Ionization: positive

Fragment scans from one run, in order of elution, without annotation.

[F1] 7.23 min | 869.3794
Short [below 10%]: [283.2654	865.5728]
Tall [above 50% of base peak]: [867.6026	869.3768]

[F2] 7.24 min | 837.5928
Short [below 10%]: [184.0758	283.2620	307.2616	309.2807	310.2855	833.5286	833.6395	834.0197	834.4692	834.5220	834.6440	835.5706	835.6528]
Tall [above 50% of base peak]: [837.5915]

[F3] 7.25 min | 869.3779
Short [below 10%]: [197.0816	865.5751	866.5537]
Medium [10-50%]: [283.2645]
Tall [above 50% of base peak]: [867.6016	869.3765]

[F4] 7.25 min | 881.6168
Short [below 10%]: [133.0882	309.2697	435.3031	877.5474	877.6719	878.5690	878.6646	879.0593	879.4736	879.5348	879.5834]
Tall [above 50% of base peak]: [881.6173]

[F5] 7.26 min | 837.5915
Short [below 10%]: [133.0907	283.2629	309.2783	311.2966	833.4637	833.5114	833.6169	834.5095	834.6260	835.5196	835.5741]
Tall [above 50% of base peak]: [837.5915]

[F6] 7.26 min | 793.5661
Short [below 10%]: [89.0601	215.1285	219.1443	283.2693	309.2786	310.2840	789.4379	789.5040	789.6100	789.9954	790.5034	791.5364	791.9733]
Tall [above 50% of base peak]: [793.5659]

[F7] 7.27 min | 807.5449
Short [below 10%]: [184.0720	283.2634	284.2668	309.2776	551.3062	803.5183	803.5874	804.5157	804.5891	805.0165	805.5128	806.0061]
Tall [above 50% of base peak]: [807.5446]

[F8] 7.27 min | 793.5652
Short [below 10%]: [89.0597	133.0865	283.2656	309.2785	789.4493	789.5015	789.6224	790.0161	790.5066	791.4819	791.5460]
Tall [above 50% of base peak]: [793.5651]

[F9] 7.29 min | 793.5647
Short [below 10%]: [89.0599	133.0856	215.1273	283.2604	309.2800	789.4871	789.6282	789.9965	790.4323	790.5054	790.6188	791.4597	791.5245]
Tall [above 50% of base peak]: [793.5639]

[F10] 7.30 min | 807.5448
Short [below 10%]: [89.0586	133.0841	184.0739	283.2627	284.2650	309.2771	551.3101	803.5089	803.5941	804.5129	805.0148	805.5106	806.0178]
Tall [above 50% of base peak]: [807.5439]

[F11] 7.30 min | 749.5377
Short [below 10%]: [89.0611	215.1329	283.2638	309.2789	311.2939	381.3433	745.9764	746.4222	746.4821	746.9619	747.4860	747.5261]
Tall [above 50% of base peak]: [749.5380]

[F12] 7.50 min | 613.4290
Short [below 10%]: [309.2794]
Tall [above 50% of base peak]: [613.4290]

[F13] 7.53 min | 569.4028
Short [below 10%]: [287.1454]
Tall [above 50% of base peak]: [569.4022]

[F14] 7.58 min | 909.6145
Short [below 10%]: [89.0599	311.2949	312.2960	437.3270	625.3385	905.6093	905.6631	906.6039	906.6754	907.5724	907.6612	908.0753	908.0941]
Tall [above 50% of base peak]: [909.6154]

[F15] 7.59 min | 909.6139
Short [below 10%]: [131.0872	151.1151	215.1331	311.2967	312.2990	625.3382	905.5718	905.6619	906.5686	906.6246	907.5939	908.0701]
Tall [above 50% of base peak]: [909.6131]

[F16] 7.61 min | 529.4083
Short [below 10%]: [311.2919	339.2880	527.3791]
Medium [10-50%]: [526.3780]
Tall [above 50% of base peak]: [529.4066]

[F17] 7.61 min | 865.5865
Short [below 10%]: [89.0614	133.0888	200.1409	311.2970	312.3007	437.3171	581.3256	861.5475	861.6396	862.5432	862.9933	863.5443	864.0546]
Tall [above 50% of base peak]: [865.5869]

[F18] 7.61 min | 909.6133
Short [below 10%]: [133.0863	309.2787	311.2992	312.2971	625.3496	851.5987	905.6035	905.6632	906.6033	907.0848	907.5737	907.6266	908.0719]
Tall [above 50% of base peak]: [909.6135]

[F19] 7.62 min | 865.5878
Short [below 10%]: [215.1233	309.2785	311.2927	312.2947	437.3247	581.3131	793.5777	861.5498	862.4996	862.5549	863.0271	863.5510	864.0530]
Tall [above 50% of base peak]: [865.5875]

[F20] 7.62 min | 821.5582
Short [below 10%]: [199.1380	283.2607	309.2794	310.2796	311.2923	537.2843	817.5488	817.9990	818.5240	818.5859	819.0168	819.5252	820.0245]
Tall [above 50% of base peak]: [821.5599]

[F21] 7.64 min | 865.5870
Short [below 10%]: [89.0591	215.1245	309.2761	311.2893	325.2818	861.5309	862.0259	862.5267	862.6058	863.0314	863.5521	863.6713	864.0536]
Tall [above 50% of base peak]: [865.5883]

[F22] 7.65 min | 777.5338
Short [below 10%]: [133.0879	177.1144	283.2654	309.2824	310.2833	311.2949	493.2610	773.4747	774.0034	774.5084	774.9904]
Medium [10-50%]: [775.4985	775.9985]
Tall [above 50% of base peak]: [777.5356]

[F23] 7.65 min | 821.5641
Short [below 10%]: [95.0508	133.0866	215.1262	279.2285	309.2793	312.2980	537.2818	817.5001	817.5307	818.5260	819.0092]
Medium [10-50%]: [819.5240	820.0264]
Tall [above 50% of base peak]: [821.5605]

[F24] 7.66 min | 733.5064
Short [below 10%]: [177.1163	199.1290	215.1256	227.2022	283.2670	309.2779	310.2800	311.2963	729.7930	730.4606	730.9709]
Medium [10-50%]: [731.4754	731.9737]
Tall [above 50% of base peak]: [733.5096]

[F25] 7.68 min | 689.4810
Short [below 10%]: [89.0598	199.1349	227.1102	307.2532	309.2807	310.2806	311.2936	685.7507	686.0946	686.4333	686.9366	687.9473]
Medium [10-50%]: [687.4540]
Tall [above 50% of base peak]: [689.4818]

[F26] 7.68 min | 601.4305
Short [below 10%]: [133.0771	155.1022	177.1151	205.1912	243.1381	312.2982	321.2581	425.3466	455.3379	599.4120]
Medium [10-50%]: [311.2896	598.3951	598.8996]
Tall [above 50% of base peak]: [601.4298]

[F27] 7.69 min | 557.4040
Short [below 10%]: [144.0800	179.1300	186.1241	221.1609	309.2783	311.2846	395.3306	509.8165	516.3745	554.4619	555.3757]
Medium [10-50%]: [554.3684	554.8746]
Tall [above 50% of base peak]: [557.4019]

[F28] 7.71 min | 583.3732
Short [below 10%]: [99.0786	133.0801	225.1680	261.1277	309.2778	312.3040	326.3020	411.3260	425.3384	580.3589	581.3959	581.8623]
Medium [10-50%]: [311.2959]
Tall [above 50% of base peak]: [583.3766]

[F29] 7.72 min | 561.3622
Short [below 10%]: [85.1026	117.0914	133.0836	166.0903	177.1093	254.1467	281.3001	309.2771	312.3006	559.4194	559.8525]
Medium [10-50%]: [311.2970	558.4051]
Tall [above 50% of base peak]: [561.3641]

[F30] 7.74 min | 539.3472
Short [below 10%]: [85.1041	89.0605	124.0879	177.1087	220.1448	312.2957	423.3609	528.3591	528.8459	536.3397	537.3491	537.8444]
Medium [10-50%]: [311.2964]
Tall [above 50% of base peak]: [539.3503]

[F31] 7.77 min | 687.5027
Short [below 10%]: [117.0908	133.0869	187.1321	215.1422	309.2758	311.2971	312.2982	313.2939	683.7530	683.9327	684.9262]
Medium [10-50%]: [684.4337	685.4459]
Tall [above 50% of base peak]: [687.5013]

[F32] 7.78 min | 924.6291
Short [below 10%]: [89.0580	227.1993	228.2069	311.2973	323.2597	639.3590	920.0831	920.5958	921.6080	922.0005	922.5984]
Tall [above 50% of base peak]: [924.6310]

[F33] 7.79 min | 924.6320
Short [below 10%]: [89.0599	227.2022	311.2925	312.2971	639.3541	920.6107	921.5981	922.0118	922.5692	922.6525	923.0854]
Tall [above 50% of base peak]: [924.6312]

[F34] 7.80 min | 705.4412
Short [below 10%]: [133.0844	215.1286	259.1538	303.1780	312.2987	540.4578	701.9357]
Medium [10-50%]: [309.2767	311.2948	702.4290	702.5170	702.9575	703.4818]
Tall [above 50% of base peak]: [705.4418]

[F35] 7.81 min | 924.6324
Short [below 10%]: [227.2007	309.2823	311.2950	639.3650	920.5880	920.6411	921.6050	922.0080	922.0766	922.5665	922.6148	923.0731]
Tall [above 50% of base peak]: [924.6309]

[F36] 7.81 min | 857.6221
Short [below 10%]: [89.0603	133.0848	177.1141	221.1400	854.5610	855.0502	855.5604	856.0214]
Medium [10-50%]: [227.1999	312.2979	853.5725	857.6223]
Tall [above 50% of base peak]: [311.2948]

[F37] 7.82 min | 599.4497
Short [below 10%]: [93.0744	133.0844	181.1239	190.1290	279.8171	309.2870	353.2464	590.3892	596.3815	596.4824	597.8927]
Medium [10-50%]: [597.3922	597.7091]
Tall [above 50% of base peak]: [599.4490]

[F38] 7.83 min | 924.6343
Short [below 10%]: [133.0855	228.2120	283.2676	310.2798	311.2934	312.2985	920.5872	920.6529	921.6025	922.0101	922.6855	923.1049]
Medium [10-50%]: [227.2008]
Tall [above 50% of base peak]: [924.6324]

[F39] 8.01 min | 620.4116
Short [below 10%]: [245.9372	247.9315	269.9353	331.9525	393.9681	455.9916	475.9922	477.9885	558.0108	617.9286]
Medium [10-50%]: [540.0057	617.4498	618.4468]
Tall [above 50% of base peak]: [620.4102]

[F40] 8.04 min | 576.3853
Short [below 10%]: [89.0583	117.0887	133.0829	188.1041	199.1288	232.1358	337.3092	439.2550	565.3985	565.8987	573.4266	573.9031	574.4191]
Tall [above 50% of base peak]: [576.3853]

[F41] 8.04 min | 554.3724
Short [below 10%]: [89.0605	133.0813	155.0997	166.0929	177.1138	188.1070	232.1269	417.2413	543.3882	551.3890	551.8913	552.3339	552.4041]
Tall [above 50% of base peak]: [554.3722]

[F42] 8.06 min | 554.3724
Short [below 10%]: [89.0608	99.1184	102.0666	133.0855	155.1004	177.0769	177.1133	188.0999	543.3826	544.3763	551.3884	551.8942	552.3934]
Tall [above 50% of base peak]: [554.3709]

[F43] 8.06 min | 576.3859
Short [below 10%]: [89.0539	133.0829	188.1011	210.1159	232.1267	265.1678	337.3068	439.2505	565.3909	565.8934	573.4275	573.9029	574.4178]
Tall [above 50% of base peak]: [576.3854]

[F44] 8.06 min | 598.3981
Short [below 10%]: [91.0763	133.0876	144.0756	177.1088	232.1277	254.1449	461.2648	579.4514	587.4042	595.3994	595.4363	595.9218	596.4208]
Tall [above 50% of base peak]: [598.3983]

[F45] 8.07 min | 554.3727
Short [below 10%]: [89.0604	133.0885	177.1103	188.1005	210.1178	221.1384	232.1296	276.1622	341.3441	543.8729	551.3924	551.8987	552.3899]
Tall [above 50% of base peak]: [554.3720]

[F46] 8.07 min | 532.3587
Short [below 10%]: [89.0584	115.1086	117.0906	133.0869	166.0931	171.1019	173.1575	177.1172	221.1404	243.1553	521.3665	529.3920	530.3629]
Tall [above 50% of base peak]: [532.3586]

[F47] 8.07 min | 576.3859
Short [below 10%]: [89.0613	133.0839	177.1130	210.1160	232.1318	298.1689	337.2995	565.3969	565.8972	573.3754	573.4226	573.9084	574.4106]
Tall [above 50% of base peak]: [576.3845]

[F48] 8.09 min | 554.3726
Short [below 10%]: [89.0572	131.0696	133.0992	166.0900	188.1036	254.1435	333.1902	417.2427	525.2885	543.3837	544.3944	551.3912	552.3945]
Tall [above 50% of base peak]: [554.3715]

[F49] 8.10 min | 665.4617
Short [below 10%]: [133.0824	183.1381	311.2967	387.2342	477.3604	506.3519	645.8828	651.4833	661.9191	662.4930	662.9457]
Medium [10-50%]: [662.4317	663.4608]
Tall [above 50% of base peak]: [665.4606]

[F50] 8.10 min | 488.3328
Short [below 10%]: [89.0600	133.0850	147.1140	177.1128	199.1238	210.1103	235.1369	239.1514	243.1506	283.1755	477.3448	485.2944	485.3776]
Tall [above 50% of base peak]: [488.3297]

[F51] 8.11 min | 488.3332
Short [below 10%]: [89.0607	97.1014	133.0830	141.0710	155.1047	199.1296	233.1144	247.1468	309.2802	311.2063	478.7825	481.2547	485.3827]
Tall [above 50% of base peak]: [488.3336]

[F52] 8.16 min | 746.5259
Medium [10-50%]: [81.0316	117.0935	273.1843	309.2796	743.9713	744.5281	744.9537	744.9897	746.5357]
Tall [above 50% of base peak]: [186.1224	215.1463	311.2924	743.4819	744.4719]

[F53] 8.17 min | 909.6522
Short [below 10%]: [169.1004	215.1256	309.2753	311.2897	321.2390	905.6202	905.6974	906.0718	906.6100	906.7053	907.0701	907.5895	908.0679]
Tall [above 50% of base peak]: [909.6477]

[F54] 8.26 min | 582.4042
Short [below 10%]: [117.0904	133.0991	173.1552	177.1130	182.1594	279.2211	301.2071	301.3141	327.2095	579.3567	579.4157	579.5012	580.4289]
Tall [above 50% of base peak]: [582.4013]

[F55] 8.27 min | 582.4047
Short [below 10%]: [89.0604	117.0933	133.0851	173.1506	189.1318	221.1476	239.1475	243.1819	327.3424	579.3879	579.4415	579.4872	580.3892]
Tall [above 50% of base peak]: [582.3996]

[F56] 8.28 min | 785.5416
Short [below 10%]: [81.0291	146.1039	173.1293	215.1315	311.2963	709.9724	781.4973	781.5681	783.0007	783.5969	783.9902]
Medium [10-50%]: [782.5000	783.5150]
Tall [above 50% of base peak]: [785.5380]

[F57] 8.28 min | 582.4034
Short [below 10%]: [133.0851	171.1308	173.1528	185.1359	214.1536	253.2902	327.2039	530.3990	579.3859	579.4358	579.4742	580.3651	580.4421]
Tall [above 50% of base peak]: [582.4051]

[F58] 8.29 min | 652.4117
Short [below 10%]: [97.1001	228.2009	311.2990	339.3273	438.3699	465.3560	637.4652	649.4078	649.9287	650.4341	650.5120]
Medium [10-50%]: [227.2010	649.4622]
Tall [above 50% of base peak]: [652.4107]

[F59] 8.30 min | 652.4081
Short [below 10%]: [199.1332	227.1226	237.1478	283.2612	311.2992	399.2399	649.4129	649.4752	650.9051]
Medium [10-50%]: [227.2007	649.5151	649.9247	650.4788]
Tall [above 50% of base peak]: [652.4068]

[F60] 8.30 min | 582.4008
Short [below 10%]: [89.0629	117.0882	133.0898	135.1186	173.1501	177.1108	307.1976	393.3575	423.3684	579.4182	579.4791	580.4864	580.5782]
Tall [above 50% of base peak]: [582.4045]
